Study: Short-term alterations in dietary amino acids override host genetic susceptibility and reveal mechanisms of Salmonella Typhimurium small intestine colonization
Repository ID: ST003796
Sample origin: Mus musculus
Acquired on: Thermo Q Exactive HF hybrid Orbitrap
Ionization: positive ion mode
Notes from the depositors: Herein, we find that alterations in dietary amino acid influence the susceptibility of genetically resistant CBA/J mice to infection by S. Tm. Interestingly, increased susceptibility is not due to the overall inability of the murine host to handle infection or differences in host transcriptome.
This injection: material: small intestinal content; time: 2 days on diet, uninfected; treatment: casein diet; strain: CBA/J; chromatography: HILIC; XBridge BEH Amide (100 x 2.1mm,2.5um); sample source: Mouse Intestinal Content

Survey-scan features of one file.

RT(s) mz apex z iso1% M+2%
456 320.1816 4.3e5 - - -
457 262.1398 7.9e5 1 13 -
457 284.1216 4.1e5 1 13 -
457 522.3034 4.6e5 1 29 -
458 416.2867 2.7e6 1 21 -
458 191.1027 1.9e6 1 8 -
458 274.1397 8.5e5 1 13 -
458 389.2393 4.9e5 1 19 43
458 218.1249 9.4e5 1 8 -
459 430.3024 8.6e5 1 21 -
459 231.0977 6.9e5 - - -
460 458.3086 4.7e5 1 22 -
460 362.0859 3.2e6 1 12 -
460 368.1452 9.4e5 1 16 -
460 152.0568 8.9e5 - - -
460 384.0679 5.0e5 1 13 -
461 303.1663 8.6e5 1 14 -
461 518.8056 6.6e5 2 55 -
461 423.2601 4.8e5 1 26 -
461 361.1716 1.2e6 1 15 -
461 559.3814 9.4e5 1 26 6
461 458.3336 5.5e5 - - -
462 245.1133 1.2e6 - - -
462 370.1972 1.0e6 1 21 -
462 374.1822 4.4e5 - - -
462 387.2713 9.8e5 1 19 -
463 318.1659 5.6e5 1 13 -
463 373.2809 1.7e6 1 20 -
463 393.2494 6.6e5 1 21 -
463 258.1102 6.5e5 - - -
464 304.1502 7.9e5 1 14 -
465 147.0765 2.0e6 - - -
465 227.1027 1.4e6 1 12 -
465 584.3239 9.0e5 2 59 -
465 389.2029 5.4e5 1 17 -
465 262.1398 5.2e5 1 14 -
465 284.1216 4.0e5 1 12 -
465 173.0922 1.1e6 1 8 -
465 431.2136 2.1e6 - - -
465 391.2374 4.0e5 1 21 -
465 286.1509 6.2e5 1 15 -
466 363.1871 4.4e5 1 17 -
466 432.2170 4.2e5 1 17 -
467 334.1607 5.7e5 - - -
467 705.9100 4.8e5 1 35 -
467 816.4821 5.8e5 1 43 13
467 366.2134 6.4e5 1 20 -
468 252.1441 9.7e5 - - -
468 803.3778 4.3e5 1 37 13
468 148.0604 1.9e6 - - -
468 188.0352 5.7e5 - - -
469 169.0584 1.9e6 - - -
470 645.3714 7.8e5 1 32 8
470 348.1763 5.3e5 - - -
470 169.0583 2.6e6 - - -
470 290.1344 7.0e5 1 15 -
471 201.0869 1.4e6 - - -
471 293.1452 7.2e5 - - -
471 602.2776 4.2e5 - - -
471 519.2407 1.4e6 1 25 -
471 326.1820 1.2e6 - - -
471 532.1437 4.5e5 1 24 -
471 547.2719 4.0e5 1 25 -
471 541.3454 7.1e5 - - -
471 267.1086 6.9e5 - - -
472 219.0975 1.6e6 1 8 -
472 85.0481 1.1e6 - - -
472 454.1849 4.3e5 - - -
472 201.0869 1.5e6 - - -
472 171.0764 4.6e5 - - -
473 101.0710 1.3e6 - - -
473 132.0541 6.9e5 - - -
473 169.0583 2.5e6 1 7 -
473 106.0498 1.0e6 - - -
473 359.2649 2.7e6 1 23 -
473 490.2140 4.5e5 - - -
474 274.1395 9.7e5 - - -
474 529.2615 6.0e5 - - -
474 565.1664 6.0e5 - - -
474 262.1396 4.3e5 - - -
474 289.1504 1.1e6 1 12 -
474 322.1871 1.6e6 1 15 -
474 345.2493 4.0e5 - - -
474 156.1495 4.1e5 - - -
475 416.2864 3.0e6 1 20 3
475 556.8026 1.2e6 2 63 -
475 101.0710 7.5e5 - - -
475 342.1558 7.9e5 - - -
476 149.0638 2.8e6 - - -
476 387.2710 1.8e6 1 21 -
476 169.0583 1.7e6 - - -
476 673.3381 6.6e5 1 23 -
476 370.2082 4.2e5 - - -
476 161.1284 4.9e5 - - -
477 287.1170 2.6e6 1 14 5
477 266.1232 1.3e6 1 13 -
477 88.0397 1.8e6 - - -
477 672.3346 1.7e6 - - -
477 229.1182 1.2e6 1 12 -
477 352.1976 1.1e6 1 22 -
477 191.1026 9.4e5 - - -
477 719.4242 8.0e5 2 80 -
477 622.7985 7.0e5 - - -
477 832.4173 4.7e5 1 45 -
477 206.1023 3.5e6 1 9 -
477 631.3769 1.1e6 1 30 -
477 572.1498 9.3e5 1 23 -
477 490.1764 4.7e5 - - -
478 374.2031 1.2e6 - - -
478 319.1610 4.2e5 - - -
478 333.1918 2.8e6 1 18 -
478 118.0861 9.4e5 - - -
478 331.2337 5.4e5 1 21 -
478 492.2416 1.0e6 2 61 -
478 200.1030 8.1e5 1 10 -
478 303.1661 6.1e5 - - -
478 448.1658 5.4e5 1 19 -
478 365.1052 1.7e6 - - -
478 292.1501 7.1e5 1 15 -
478 199.0826 4.7e5 - - -
478 436.2426 4.4e5 2 37 -
478 623.3001 4.3e5 2 46 -
479 218.1136 3.7e6 1 9 -
479 247.0577 4.5e5 - - -
479 396.1851 7.8e5 1 18 -
479 360.1874 4.8e5 - - -
479 515.2471 7.1e5 1 25 -
479 360.1497 8.5e5 - - -
479 303.1450 7.5e5 - - -
479 677.2983 4.5e5 - - -
480 104.1070 1.5e6 - - -
480 622.2079 4.6e5 1 19 -
480 481.2154 4.5e5 1 22 -
480 405.1978 4.1e5 1 22 -
480 280.0919 2.2e6 - - -
480 515.2128 7.4e5 1 20 -
480 369.0782 4.2e5 1 16 -
480 368.2290 1.2e6 1 18 -
480 248.1241 6.7e5 1 12 -
480 276.1553 5.2e5 1 14 -
481 219.0975 1.3e6 - - -
481 259.1071 4.4e5 - - -
481 184.0733 4.0e5 - - -
481 398.2032 6.3e5 - - -
481 598.3920 6.6e5 1 32 -
481 409.2442 4.1e5 - - -
481 706.3249 4.4e5 1 43 -
482 356.1813 1.9e6 1 17 -
482 475.1768 5.7e5 - - -
482 430.3022 6.2e5 1 19 -
482 315.1660 4.4e5 1 20 -
482 306.1657 4.5e5 - - -
483 294.1811 3.2e6 1 16 -
483 417.1977 5.7e5 1 19 -
483 743.4407 4.7e5 1 37 -
483 198.1237 3.5e6 1 9 -
483 635.2879 4.0e5 - - -
483 87.0557 1.9e6 1 5 -
483 116.0341 1.4e6 - - -
483 359.2399 1.4e6 1 17 -
484 155.0427 2.4e6 1 5 -
484 398.1557 5.9e5 1 22 -
484 830.4456 4.1e5 1 52 -
484 456.3177 4.9e5 - - -
484 601.3665 4.8e5 1 28 -
485 320.1450 1.1e6 1 15 -
485 361.1826 3.5e6 1 14 -
485 491.2466 1.1e6 1 22 -
485 286.1396 1.0e6 1 12 -
485 359.2651 3.1e6 1 18 -
485 361.1718 2.3e6 1 16 -
485 333.1766 4.2e5 - - -
486 345.2243 1.0e6 1 15 -
487 162.0761 2.3e6 - - -
487 177.0870 2.0e6 1 6 -
487 411.2348 9.3e5 1 23 -
487 182.0925 5.6e5 - - -
487 340.1978 8.7e5 - - -
487 441.2164 6.5e5 1 23 -
487 269.1607 1.4e6 1 13 -
488 230.1136 2.6e6 - - -
488 204.0980 2.0e6 - - -
488 304.1502 1.5e6 1 13 -
489 398.2397 3.1e6 2 41 -
489 795.4718 1.9e6 1 38 9
489 226.0798 1.1e6 - - -
489 230.1136 3.8e6 - - -
489 333.1919 2.1e6 - - -
489 534.3139 4.0e5 2 59 -
489 319.1400 2.8e6 - - -
490 289.2062 1.0e6 1 4 -
490 334.1952 4.2e5 - - -
490 231.1169 3.9e5 - - -
491 402.1982 8.8e5 1 19 -
491 424.1800 6.6e5 - - -
491 508.2614 5.6e5 1 14 -
491 501.3393 1.1e6 1 25 4
491 221.1132 7.8e5 - - -
491 326.1821 2.3e6 1 17 -
491 113.0708 4.2e5 - - -
